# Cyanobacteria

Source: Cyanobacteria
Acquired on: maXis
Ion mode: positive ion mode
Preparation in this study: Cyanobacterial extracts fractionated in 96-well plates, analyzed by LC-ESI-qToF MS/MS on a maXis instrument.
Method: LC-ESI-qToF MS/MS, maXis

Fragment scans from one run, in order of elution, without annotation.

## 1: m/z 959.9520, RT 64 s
BEGIN PEAKS
959.962 100
957.977 9
862.652 8
643.275 7
935.913 6
492.813 6
500.317 6
770.026 6
572.809 5
669.365 5
800.950 5
855.634 5
267.104 5
482.987 5
777.461 5
727.050 5
END PEAKS

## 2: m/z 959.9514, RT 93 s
BEGIN PEAKS
959.965 100
957.989 10
461.488 8
472.849 8
827.820 8
735.592 7
949.982 7
813.271 7
903.687 7
696.819 7
869.242 7
525.887 6
375.913 6
675.962 6
481.864 6
832.873 6
878.638 6
667.029 6
677.055 6
699.496 6
888.910 6
918.441 6
END PEAKS

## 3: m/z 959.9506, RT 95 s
BEGIN PEAKS
959.961 100
957.999 17
807.802 9
912.485 8
787.946 8
633.850 8
455.904 8
495.972 8
885.986 7
941.004 7
941.468 7
930.362 6
737.774 6
942.005 6
463.886 6
469.911 6
868.737 6
END PEAKS

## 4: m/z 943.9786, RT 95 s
BEGIN PEAKS
943.991 100
695.769 8
828.891 6
562.854 5
788.175 5
637.031 5
776.873 5
210.060 5
525.740 5
613.896 5
801.423 5
941.541 5
END PEAKS

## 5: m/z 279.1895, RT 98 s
BEGIN PEAKS
279.193 100
180.983 13
277.097 11
149.073 10
142.126 9
130.040 9
195.913 8
199.134 8
201.052 7
261.011 7
199.969 7
149.020 7
238.007 7
199.058 7
150.953 6
193.931 6
207.171 6
209.985 6
143.996 6
179.132 6
193.981 6
162.974 6
END PEAKS

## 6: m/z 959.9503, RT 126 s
BEGIN PEAKS
941.480 100
399.153 89
811.869 89
941.132 85
438.089 83
563.709 83
679.703 83
814.111 83
778.038 79
857.376 77
866.954 77
869.922 77
445.006 75
666.916 75
495.831 74
810.724 74
957.154 74
837.849 72
859.388 72
898.709 72
941.040 72
822.058 70
END PEAKS

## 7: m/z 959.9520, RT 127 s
BEGIN PEAKS
242.930 100
957.983 85
217.081 76
279.209 64
715.143 64
717.188 64
836.732 64
941.975 64
858.647 61
957.973 61
945.472 60
858.017 58
158.078 56
925.033 56
940.967 56
825.967 48
END PEAKS

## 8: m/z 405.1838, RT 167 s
BEGIN PEAKS
142.086 100
114.092 45
405.188 39
227.175 38
293.184 23
167.112 10
331.160 10
137.070 10
143.085 10
246.170 10
157.096 9
159.970 9
180.095 9
193.119 9
233.120 9
237.084 9
137.098 9
329.192 9
364.171 9
235.044 8
336.107 8
283.133 8
END PEAKS

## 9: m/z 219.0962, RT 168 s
BEGIN PEAKS
219.098 100
217.105 21
105.069 6
178.949 6
121.100 6
188.088 5
181.142 5
170.993 5
168.065 4
171.066 4
175.054 4
191.075 4
141.089 4
202.080 4
145.002 4
166.030 4
167.077 4
134.972 4
175.081 4
115.084 4
199.159 4
162.051 4
END PEAKS

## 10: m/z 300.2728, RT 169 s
BEGIN PEAKS
300.276 100
220.108 16
219.114 12
140.143 11
157.995 8
242.046 8
213.134 7
235.163 7
298.164 7
141.063 7
146.070 7
163.048 7
252.146 7
281.164 7
211.047 6
165.026 6
183.029 6
194.041 6
259.180 6
291.769 6
93.071 6
163.977 6
END PEAKS

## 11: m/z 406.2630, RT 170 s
BEGIN PEAKS
142.085 100
293.186 46
114.093 26
227.175 17
294.185 15
403.165 14
167.032 10
342.062 10
235.059 10
369.223 10
142.059 10
319.190 9
239.145 9
334.110 9
359.107 9
136.065 9
247.142 9
284.001 9
134.030 8
328.232 8
403.107 8
404.169 8
END PEAKS

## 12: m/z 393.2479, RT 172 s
BEGIN PEAKS
393.252 100
391.210 61
188.052 55
100.113 35
205.076 28
138.090 25
170.114 24
377.238 21
376.225 20
165.057 16
227.175 16
216.079 15
375.152 15
291.231 14
199.181 13
95.040 13
344.204 12
105.070 12
186.152 12
189.023 12
152.050 11
294.826 11
END PEAKS

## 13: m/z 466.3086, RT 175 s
BEGIN PEAKS
412.285 100
430.294 55
413.286 44
158.080 18
337.256 15
448.309 15
431.298 15
209.133 14
263.115 13
227.181 13
151.077 12
173.134 12
213.164 11
463.202 11
157.106 11
187.161 11
210.106 11
199.150 11
227.145 10
297.181 10
219.107 9
363.139 9
END PEAKS

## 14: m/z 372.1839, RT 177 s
BEGIN PEAKS
372.186 100
237.111 11
306.173 10
137.056 10
201.094 10
138.091 9
170.141 9
369.741 9
174.091 9
128.079 9
171.097 9
261.146 9
121.098 8
237.081 8
158.085 8
189.130 8
243.147 8
109.062 8
145.062 8
358.142 8
100.974 8
228.096 8
END PEAKS

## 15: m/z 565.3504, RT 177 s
BEGIN PEAKS
565.356 100
207.112 21
128.071 16
208.093 16
228.156 12
351.171 11
100.111 11
315.026 11
161.097 10
265.143 9
134.072 9
225.122 9
404.226 8
119.082 8
441.227 8
547.170 8
352.204 8
282.036 8
183.132 7
287.149 7
301.137 7
396.727 7
END PEAKS

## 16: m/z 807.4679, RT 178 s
BEGIN PEAKS
807.480 100
337.253 14
412.289 14
433.217 9
315.687 9
218.114 9
422.225 8
467.248 8
195.085 8
397.690 8
742.295 8
558.152 8
681.188 8
251.088 8
391.209 8
313.262 8
365.196 8
410.086 8
488.278 8
231.100 7
232.051 7
241.091 7
END PEAKS

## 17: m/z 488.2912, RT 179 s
BEGIN PEAKS
488.296 100
248.157 9
351.103 7
357.148 7
233.163 7
275.117 7
411.207 7
470.301 7
387.249 6
485.308 6
254.883 6
373.197 6
227.135 6
359.163 6
126.029 6
309.076 6
375.234 6
196.112 6
260.146 6
275.166 6
343.127 6
485.243 6
END PEAKS

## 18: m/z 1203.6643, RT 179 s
BEGIN PEAKS
613.335 100
614.336 41
615.336 11
627.350 4
599.325 4
601.350 3
226.964 3
614.442 3
602.352 3
600.318 2
406.181 2
410.239 2
458.969 2
611.314 2
1203.672 2
616.348 2
282.219 2
457.232 2
505.261 2
285.190 2
628.330 2
948.288 2
END PEAKS

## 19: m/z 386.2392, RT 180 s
BEGIN PEAKS
386.244 100
188.052 70
170.118 37
227.172 32
370.229 29
189.058 21
185.168 21
213.161 18
354.218 17
370.736 16
154.122 15
138.091 14
374.185 14
289.224 13
85.073 13
205.039 12
384.264 12
199.181 11
161.062 11
277.127 11
343.153 11
371.228 11
END PEAKS

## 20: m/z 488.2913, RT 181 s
BEGIN PEAKS
488.297 100
413.264 13
470.288 11
217.095 7
165.095 6
307.108 6
137.099 6
365.189 5
161.082 5
178.098 5
486.172 5
248.122 5
185.805 5
270.092 5
295.114 5
242.149 5
113.057 5
265.046 5
269.069 5
335.199 5
339.098 5
251.207 5
END PEAKS

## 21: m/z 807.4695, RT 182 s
BEGIN PEAKS
807.480 100
437.199 4
147.085 3
295.137 3
802.792 3
337.252 3
375.211 3
441.185 3
488.300 3
237.117 3
691.281 2
175.080 2
382.303 2
707.403 2
395.423 2
134.102 2
466.319 2
483.354 2
532.718 2
167.117 2
365.977 2
680.367 2
END PEAKS

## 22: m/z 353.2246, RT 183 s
BEGIN PEAKS
353.228 100
351.210 29
333.204 13
163.079 12
173.129 12
241.152 11
313.178 9
201.091 8
121.067 8
351.368 8
121.115 8
335.181 8
306.155 7
255.175 7
315.197 7
151.073 7
326.856 7
120.099 7
161.130 7
165.052 7
169.101 7
245.153 7
END PEAKS

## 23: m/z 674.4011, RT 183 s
BEGIN PEAKS
340.256 100
453.341 46
454.342 39
341.235 34
327.263 32
100.110 31
347.146 26
213.161 26
215.147 26
130.089 25
313.247 24
398.264 22
467.358 22
210.145 18
101.114 17
364.194 17
146.106 17
382.163 17
120.081 16
281.147 16
249.082 16
469.104 16
END PEAKS

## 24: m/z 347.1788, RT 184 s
BEGIN PEAKS
347.182 100
345.150 19
331.227 18
179.108 17
331.187 14
213.143 14
237.134 12
311.229 12
329.179 11
212.110 11
260.114 11
119.913 11
199.137 11
231.139 11
308.993 11
137.101 11
178.053 11
161.094 10
207.050 10
243.100 10
285.179 10
301.137 10
END PEAKS

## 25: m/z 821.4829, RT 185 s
BEGIN PEAKS
445.203 100
267.051 96
351.223 89
431.194 88
415.224 85
206.135 79
563.133 77
366.240 75
252.126 74
133.032 73
234.114 71
173.089 70
359.141 70
455.233 70
326.097 68
365.155 68
486.194 68
346.231 67
369.133 66
471.199 66
416.235 64
506.206 64
END PEAKS

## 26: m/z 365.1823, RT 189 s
BEGIN PEAKS
363.178 100
347.222 75
348.222 72
347.182 62
317.138 61
329.170 57
248.132 57
362.198 47
345.237 45
134.098 44
235.065 44
165.053 43
287.124 43
331.147 43
176.116 42
305.176 39
151.115 39
179.071 39
287.061 38
157.086 38
315.196 38
292.169 37
END PEAKS

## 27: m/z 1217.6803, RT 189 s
BEGIN PEAKS
627.350 100
613.334 81
628.352 34
614.337 33
615.336 8
629.307 8
629.353 8
630.302 5
631.312 3
1217.694 3
613.266 3
615.247 3
628.849 2
630.345 2
550.947 2
334.143 2
509.170 2
1053.056 2
615.420 2
229.174 2
798.006 2
629.208 2
END PEAKS

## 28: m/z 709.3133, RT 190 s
BEGIN PEAKS
645.325 100
646.326 42
709.324 35
371.185 12
649.333 8
590.153 8
385.227 8
481.230 8
505.257 8
317.138 8
367.193 8
505.288 7
705.355 7
396.247 7
395.115 7
453.040 7
598.323 7
215.120 7
409.087 7
503.679 7
647.327 7
123.079 7
END PEAKS

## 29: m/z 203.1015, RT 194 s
BEGIN PEAKS
203.105 100
174.054 21
183.066 10
137.047 9
140.027 9
153.090 8
178.983 8
176.986 8
201.074 8
157.118 8
180.980 7
185.068 7
130.060 7
146.067 7
197.092 7
140.064 6
113.965 6
163.089 6
155.059 6
157.071 6
127.056 6
END PEAKS

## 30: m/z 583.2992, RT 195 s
BEGIN PEAKS
583.307 100
307.170 15
222.148 13
479.236 13
380.143 13
356.155 12
426.239 11
470.247 10
299.135 10
291.021 9
434.169 9
220.135 9
105.073 9
208.174 8
264.100 8
319.126 8
174.026 8
441.264 8
469.268 8
485.234 8
165.085 8
318.110 8
END PEAKS
